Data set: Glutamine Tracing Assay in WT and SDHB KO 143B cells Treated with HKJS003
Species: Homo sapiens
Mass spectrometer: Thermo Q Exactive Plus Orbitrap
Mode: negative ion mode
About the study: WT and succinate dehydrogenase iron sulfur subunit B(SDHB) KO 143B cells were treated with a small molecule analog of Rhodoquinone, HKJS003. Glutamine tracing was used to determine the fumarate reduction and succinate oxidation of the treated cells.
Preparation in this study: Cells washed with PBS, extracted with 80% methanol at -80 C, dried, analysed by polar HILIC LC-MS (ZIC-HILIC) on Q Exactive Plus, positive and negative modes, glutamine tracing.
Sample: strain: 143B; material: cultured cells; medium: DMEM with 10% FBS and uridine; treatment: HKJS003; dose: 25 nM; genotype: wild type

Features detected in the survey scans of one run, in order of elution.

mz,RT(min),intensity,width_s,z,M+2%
97.003,13.85,1.2e5,36,-,-
174.041,13.85,1.0e5,10,-,-
124.014,13.85,1.0e5,10,-,-
139.014,13.85,9.7e4,13,-,-
217.084,13.85,9.7e4,13,-,-
180.041,13.85,9.6e4,13,-,-
72.992,13.85,9.3e4,33,-,-
141.066,13.85,8.2e4,17,-,-
178.073,13.85,8.0e4,29,-,-
168.077,13.85,7.4e4,28,-,-
169.123,13.85,7.1e4,39,-,-
106.048,13.85,7.0e4,15,-,-
112.998,13.85,5.5e4,25,-,-
117.020,13.88,3.3e5,9,-,-
158.046,13.88,3.3e5,20,-,-
135.030,13.88,3.1e5,39,-,-
188.057,13.88,2.8e5,39,-,-
183.067,13.88,2.5e5,35,-,-
225.089,13.88,2.3e5,17,-,-
196.062,13.88,2.3e5,35,-,-
212.094,13.88,2.2e5,59,-,-
174.078,13.88,2.1e5,36,-,-
158.035,13.88,2.1e5,36,-,-
156.056,13.88,2.0e5,35,-,-
158.072,13.88,1.9e5,36,-,-
155.036,13.88,1.9e5,12,-,-
241.084,13.88,1.8e5,12,-,-
172.051,13.88,1.7e5,36,-,-
199.073,13.88,1.6e5,36,-,-
143.036,13.88,1.6e5,36,-,-
185.046,13.88,1.4e5,57,-,-
239.105,13.88,1.3e5,18,-,-
118.004,13.88,1.3e5,7,-,-
79.029,13.88,1.3e5,55,-,-
146.046,13.88,1.2e5,9,-,-
182.047,13.88,1.2e5,15,-,-
144.019,13.88,1.2e5,9,-,-
215.094,13.88,1.2e5,22,-,-
117.045,13.88,1.1e5,55,-,-
188.094,13.88,1.1e5,41,-,-
223.074,13.88,1.1e5,13,-,-
218.104,13.88,1.1e5,29,-,-
197.083,13.88,1.0e5,35,-,-
251.105,13.88,9.4e4,14,-,-
227.068,13.88,9.0e4,12,-,-
227.105,13.88,8.8e4,32,-,-
252.101,13.88,8.4e4,9,-,-
174.030,13.88,8.0e4,9,-,-
199.098,13.88,7.1e4,54,-,-
249.090,13.88,6.8e4,6,-,-
160.070,13.88,6.8e4,19,-,-
187.081,13.88,6.3e4,7,-,-
280.096,13.88,6.2e4,6,-,-
137.071,13.88,6.2e4,28,-,-
281.116,13.88,6.2e4,16,-,-
149.082,13.88,6.1e4,12,-,-
238.074,13.88,6.0e4,16,-,-
204.052,13.88,5.6e4,6,-,-
221.104,13.88,5.5e4,4,-,-
269.080,13.88,5.4e4,4,-,-
183.138,13.88,5.1e4,17,-,-
224.916,13.93,6.2e4,23,-,-
80.010,13.93,5.6e4,29,-,-
211.134,13.97,5.0e4,17,-,-
144.074,14.00,5.6e4,9,-,-
111.008,14.05,6.0e4,22,-,-
216.853,14.07,8.2e4,142,-,-
151.039,14.07,7.3e4,29,-,-
161.913,14.10,6.3e4,16,-,-
194.939,14.10,5.0e4,9,-,-
159.893,14.12,5.1e4,9,-,-
163.039,14.14,5.4e4,30,-,-
106.036,14.14,5.3e4,9,-,-
226.085,14.14,4.9e4,4,-,-
117.020,14.17,3.0e5,7,-,-
228.089,14.19,2.7e5,16,-,-
226.073,14.19,1.7e5,7,-,-
255.100,14.19,1.5e5,9,-,-
115.029,14.19,1.4e5,16,-,-
224.094,14.19,1.2e5,4,-,-
172.070,14.19,9.7e4,19,-,-
215.057,14.19,8.9e4,17,-,-
156.041,14.19,8.0e4,30,-,-
92.928,14.19,7.8e4,97,-,-
164.057,14.19,7.6e4,23,-,-
294.111,14.19,7.6e4,4,-,-
254.105,14.19,7.4e4,4,-,-
197.058,14.19,7.0e4,22,-,-
93.045,14.19,6.5e4,17,-,-
207.052,14.19,6.4e4,10,-,-
233.068,14.19,6.2e4,4,-,-
106.043,14.19,6.1e4,6,-,-
136.891,14.19,5.7e4,15,-,-
139.075,14.19,5.4e4,22,-,-
204.052,14.19,5.1e4,6,-,-
92.032,14.22,6.8e4,16,-,-
129.038,14.22,6.7e4,142,-,-
172.105,14.22,5.8e4,17,-,-
168.102,14.22,5.2e4,42,-,-
74.992,14.24,2.2e5,223,-,-
215.068,14.24,8.6e4,12,-,-
96.959,14.24,5.5e4,30,-,-
230.105,14.26,1.5e5,14,-,-
229.084,14.26,1.4e5,13,-,-
123.030,14.26,1.4e5,16,-,-
212.057,14.26,1.2e5,54,-,-
246.100,14.26,1.1e5,7,-,-
144.019,14.26,1.0e5,19,-,-
201.089,14.26,1.0e5,15,-,-
132.039,14.26,9.1e4,19,-,-
135.038,14.26,8.7e4,13,-,-
206.068,14.26,8.6e4,15,-,-
180.041,14.26,8.4e4,20,-,-
167.045,14.26,8.2e4,48,-,-
163.051,14.26,8.0e4,49,-,-
106.044,14.26,8.0e4,12,-,-
119.043,14.26,7.7e4,16,-,-
186.067,14.26,7.7e4,9,-,-
122.071,14.26,7.5e4,13,-,-
187.073,14.26,7.3e4,13,-,-
143.045,14.26,7.1e4,101,-,-
160.070,14.26,7.1e4,19,-,-
139.014,14.26,6.9e4,19,-,-
217.084,14.26,6.9e4,23,-,-
124.014,14.26,6.8e4,7,-,-
192.089,14.26,6.7e4,9,-,-
188.082,14.26,6.5e4,13,-,-
149.082,14.26,6.5e4,13,-,-
187.081,14.26,6.4e4,10,-,-
168.077,14.26,6.4e4,10,-,-
92.013,14.26,6.4e4,6,-,-
152.082,14.26,6.2e4,6,-,-
123.067,14.26,6.1e4,6,-,-
235.084,14.26,5.9e4,4,-,-
137.071,14.26,5.8e4,45,-,-
112.998,14.26,5.7e4,41,-,-
181.073,14.26,5.5e4,15,-,-
131.043,14.26,5.3e4,10,-,-
165.066,14.26,5.2e4,17,-,-
117.020,14.31,1.6e5,4,-,-
174.946,14.31,5.9e4,61,-,-
195.033,14.31,5.4e4,29,-,-
133.991,14.39,5.8e4,17,-,-
117.020,14.41,1.2e5,6,-,-
156.066,14.46,5.3e4,25,-,-
141.055,14.48,7.5e4,152,-,-
136.891,14.48,5.9e4,15,-,-
84.989,14.48,5.8e4,17,-,-
105.037,14.51,6.9e4,54,-,-
161.913,14.51,6.5e4,29,-,-
169.123,14.51,6.1e4,62,-,-
149.060,14.51,5.9e4,22,-,-
180.989,14.51,5.3e4,15,-,-
99.008,14.53,6.5e4,17,-,-
118.932,14.53,6.0e4,29,-,-
133.065,14.56,7.2e4,101,-,-
215.068,14.58,6.7e4,26,-,-
108.032,14.58,5.9e4,23,-,-
163.039,14.58,5.4e4,61,-,-
156.041,14.58,5.2e4,13,-,-
117.020,14.60,2.4e5,10,-,-
144.019,14.60,9.3e4,36,-,-
220.084,14.60,9.0e4,8,-,-
172.070,14.60,8.2e4,42,-,-
168.041,14.60,7.8e4,23,-,-
178.073,14.60,7.7e4,41,-,-
182.057,14.60,7.2e4,9,-,-
206.068,14.60,7.1e4,9,-,-
123.038,14.60,7.0e4,23,-,-
124.014,14.60,6.2e4,16,-,-
180.041,14.60,6.1e4,9,-,-
187.073,14.60,6.0e4,10,-,-
153.066,14.60,5.7e4,42,-,-
121.003,14.60,5.6e4,20,-,-
92.032,14.60,5.5e4,13,-,-
186.067,14.60,5.5e4,13,-,-
188.082,14.60,5.2e4,6,-,-
125.071,14.60,5.0e4,17,-,-
160.892,14.60,5.0e4,15,-,-
196.910,14.65,5.4e4,7,-,-
117.019,14.68,1.8e5,4,-,-
95.060,14.68,5.1e4,7,-,-
133.991,14.72,5.8e4,9,-,-
174.041,14.77,7.7e4,22,-,-
186.067,14.77,5.9e4,13,-,-
181.051,14.77,5.4e4,9,-,-
197.058,14.77,5.3e4,9,-,-
119.043,14.77,5.1e4,9,-,-
117.020,14.80,2.3e5,9,-,-
84.019,14.80,1.3e5,6,-,-
118.004,14.80,1.1e5,26,-,-
164.071,14.80,7.9e4,103,-,-
182.056,14.80,7.6e4,15,-,-
194.057,14.80,7.3e4,25,-,-
201.089,14.80,7.2e4,26,-,-
84.027,14.80,7.2e4,19,-,-
187.073,14.80,7.1e4,28,-,-
136.014,14.80,6.7e4,17,-,-
131.043,14.80,6.0e4,15,-,-
194.939,14.80,5.8e4,7,-,-
93.045,14.80,5.6e4,6,-,-
176.065,14.80,4.9e4,7,-,-
176.941,14.82,5.9e4,38,-,-
150.001,14.82,5.7e4,46,-,-
118.950,14.82,5.4e4,15,-,-
117.020,14.85,1.8e5,4,-,-
163.051,14.85,7.0e4,19,-,-
89.036,14.85,5.0e4,22,-,-
99.008,14.87,7.3e4,12,-,-
158.090,14.87,5.5e4,28,-,-
180.989,14.92,5.6e4,41,-,-
118.932,14.92,5.6e4,7,-,-
159.893,14.92,5.0e4,9,-,-
117.020,14.94,1.4e5,6,-,-
161.913,14.94,5.5e4,12,-,-
130.050,14.97,5.1e4,33,-,-
90.027,14.99,5.3e4,12,-,-
186.067,15.04,8.9e4,13,-,-
160.070,15.04,6.1e4,15,-,-
121.059,15.04,5.9e4,13,-,-
93.045,15.04,5.3e4,10,-,-
132.031,15.04,5.2e4,6,-,-
121.003,15.04,5.1e4,17,-,-
112.998,15.06,5.6e4,17,-,-
136.014,15.09,7.0e4,13,-,-
183.138,15.11,6.0e4,41,-,-
206.068,15.11,5.9e4,15,-,-
150.001,15.11,5.2e4,16,-,-
117.020,15.14,2.0e5,7,-,-
180.041,15.14,7.2e4,32,-,-
99.008,15.14,5.8e4,14,-,-
211.134,15.14,5.4e4,64,-,-
197.058,15.14,5.1e4,13,-,-
168.102,15.14,5.1e4,14,-,-
124.014,15.14,5.0e4,7,-,-
149.060,15.16,5.8e4,52,-,-
118.932,15.16,5.6e4,35,-,-
105.037,15.18,6.0e4,29,-,-
161.913,15.23,6.2e4,14,-,-
136.891,15.26,5.9e4,52,-,-
160.892,15.26,5.1e4,16,-,-
176.941,15.26,5.1e4,12,-,-
137.071,15.28,5.6e4,33,-,-
115.029,15.30,9.3e4,9,-,-
164.115,15.30,6.0e4,16,-,-
104.024,15.33,1.8e5,9,-,-
118.004,15.33,1.8e5,7,-,-
76.003,15.33,1.4e5,28,-,-
97.003,15.33,1.3e5,6,-,-
117.045,15.33,1.1e5,10,-,-
109.003,15.33,1.0e5,9,-,-
220.084,15.33,9.9e4,11,-,-
194.057,15.33,9.6e4,10,-,-
163.050,15.33,9.4e4,13,-,-
182.047,15.33,9.3e4,30,-,-
94.040,15.33,9.3e4,55,-,-
112.003,15.33,8.8e4,20,-,-
178.073,15.33,8.6e4,9,-,-
181.072,15.33,8.2e4,10,-,-
215.068,15.33,7.9e4,19,-,-
206.068,15.33,7.8e4,10,-,-
124.014,15.33,7.6e4,9,-,-
139.014,15.33,7.5e4,57,-,-
108.032,15.33,7.3e4,35,-,-
218.104,15.33,7.1e4,29,-,-
176.065,15.33,6.8e4,10,-,-
121.059,15.33,6.6e4,14,-,-
164.057,15.33,6.5e4,52,-,-
106.044,15.33,6.5e4,10,-,-
188.046,15.33,6.4e4,10,-,-
92.013,15.33,6.2e4,9,-,-
106.048,15.33,6.1e4,7,-,-
187.073,15.33,5.9e4,9,-,-
149.082,15.33,5.9e4,9,-,-
233.068,15.33,5.9e4,4,-,-
187.081,15.33,5.8e4,9,-,-
107.060,15.33,5.7e4,6,-,-
160.070,15.33,5.5e4,14,-,-
134.054,15.33,5.4e4,7,-,-
119.043,15.33,5.3e4,7,-,-
188.082,15.33,5.0e4,10,-,-
196.910,15.33,5.0e4,9,-,-
112.998,15.35,5.6e4,30,-,-
199.097,15.38,6.5e4,75,-,-
156.041,15.38,6.1e4,22,-,-
117.020,15.40,2.4e5,6,-,-
160.892,15.40,5.0e4,10,-,-
140.034,15.43,5.7e4,23,-,-
186.067,15.45,6.0e4,6,-,-
159.893,15.45,5.4e4,7,-,-
158.089,15.47,6.0e4,29,-,-
196.909,15.50,5.0e4,7,-,-
105.037,15.55,6.1e4,6,-,-
163.039,15.59,5.6e4,16,-,-
192.077,15.62,7.2e4,16,-,-
183.138,15.62,6.1e4,10,-,-
160.892,15.62,5.3e4,16,-,-
117.020,15.64,2.9e5,12,-,-
93.045,15.64,7.6e4,19,-,-
158.054,15.64,7.3e4,13,-,-
109.003,15.64,7.1e4,10,-,-
186.157,15.64,6.9e4,135,-,-
215.068,15.64,6.9e4,12,-,-
178.073,15.64,6.8e4,19,-,-
215.057,15.64,6.8e4,22,-,-
217.084,15.64,6.7e4,20,-,-
187.073,15.64,6.7e4,13,-,-
90.922,15.64,6.2e4,30,-,-
204.052,15.64,6.0e4,10,-,-
197.057,15.64,5.8e4,7,-,-
159.893,15.64,5.7e4,10,-,-
174.030,15.64,5.5e4,7,-,-
165.066,15.64,5.5e4,6,-,-
181.051,15.64,5.5e4,7,-,-
168.077,15.64,5.4e4,12,-,-
176.941,15.64,5.4e4,9,-,-
84.989,15.67,6.9e4,70,-,-
112.003,15.67,6.1e4,9,-,-
123.066,15.67,5.5e4,6,-,-
130.058,15.74,7.1e4,148,-,-
235.953,15.74,6.3e4,13,-,-
144.074,15.76,5.9e4,35,-,-
117.020,15.79,2.3e5,6,-,-
172.070,15.79,7.8e4,6,-,-
95.060,15.79,7.6e4,9,-,-
106.036,15.79,6.0e4,9,-,-
183.138,15.79,5.2e4,12,-,-
163.039,15.84,5.3e4,10,-,-
118.932,15.84,5.0e4,13,-,-
149.060,15.84,5.0e4,23,-,-
150.001,15.86,5.9e4,32,-,-
136.891,15.91,5.0e4,7,-,-
154.025,15.93,6.9e4,10,-,-
102.018,15.93,6.8e4,17,-,-
182.963,15.93,6.6e4,30,-,-
130.050,15.93,5.4e4,35,-,-
226.073,15.96,1.9e5,23,1,-
76.003,15.96,1.4e5,23,-,-
237.089,15.96,1.4e5,10,-,-
180.077,15.96,1.4e5,29,-,-
240.089,15.96,1.3e5,32,-,-
132.039,15.96,1.3e5,25,-,-
172.070,15.96,1.1e5,23,-,-
227.068,15.96,1.0e5,9,-,-
259.095,15.96,9.8e4,22,-,-
108.032,15.96,9.7e4,26,-,-
201.089,15.96,9.5e4,29,-,-
271.095,15.96,9.0e4,23,-,-
257.116,15.96,9.0e4,23,-,-
227.105,15.96,8.7e4,26,-,-
242.068,15.96,7.2e4,25,-,-
252.101,15.96,7.0e4,22,-,-
268.096,15.96,6.8e4,20,-,-
235.084,15.96,6.5e4,22,-,-
239.069,15.96,6.4e4,25,-,-
257.080,15.96,6.3e4,26,-,-
264.101,15.96,6.3e4,9,-,-
112.998,15.96,5.9e4,17,-,-
156.066,15.96,5.6e4,41,-,-
226.110,15.96,5.5e4,6,-,-
298.106,15.96,5.3e4,9,-,-
125.060,15.96,5.3e4,14,-,-
190.062,15.98,1.8e5,26,-,-
155.036,15.98,1.5e5,25,-,-
212.057,15.98,1.4e5,23,-,-
188.093,15.98,1.3e5,26,-,-
119.035,15.98,1.2e5,26,-,-
182.047,15.98,1.2e5,12,-,-
218.104,15.98,1.1e5,23,-,-
217.084,15.98,9.6e4,9,-,-
174.030,15.98,8.9e4,22,-,-
119.043,15.98,8.5e4,12,-,-
204.052,15.98,7.8e4,10,-,-
201.041,15.98,7.0e4,9,-,-
121.059,15.98,6.7e4,26,-,-
228.089,16.00,3.0e5,23,-,-
225.089,16.00,2.1e5,23,-,-
229.084,16.00,1.9e5,22,-,-
243.100,16.00,1.9e5,9,1,-
232.084,16.00,1.9e5,23,-,-
255.100,16.00,1.8e5,9,1,-
230.068,16.00,1.3e5,23,-,-
242.105,16.00,1.3e5,23,-,-
186.067,16.00,1.1e5,29,-,-
256.085,16.00,1.1e5,15,-,-
253.085,16.00,1.0e5,24,-,-
267.100,16.00,1.0e5,22,1,-
231.089,16.00,9.5e4,25,-,-
229.073,16.00,9.2e4,23,-,-
258.100,16.00,8.9e4,24,-,-
282.111,16.00,8.4e4,26,-,-
160.070,16.00,8.4e4,14,-,-
234.100,16.00,8.4e4,23,-,-
145.040,16.00,8.1e4,25,-,-
285.111,16.00,8.1e4,22,-,-
273.111,16.00,7.9e4,24,-,-
222.078,16.00,7.4e4,20,-,-
245.079,16.00,7.3e4,10,-,-
95.060,16.00,7.1e4,25,-,-
254.105,16.00,7.0e4,17,-,-
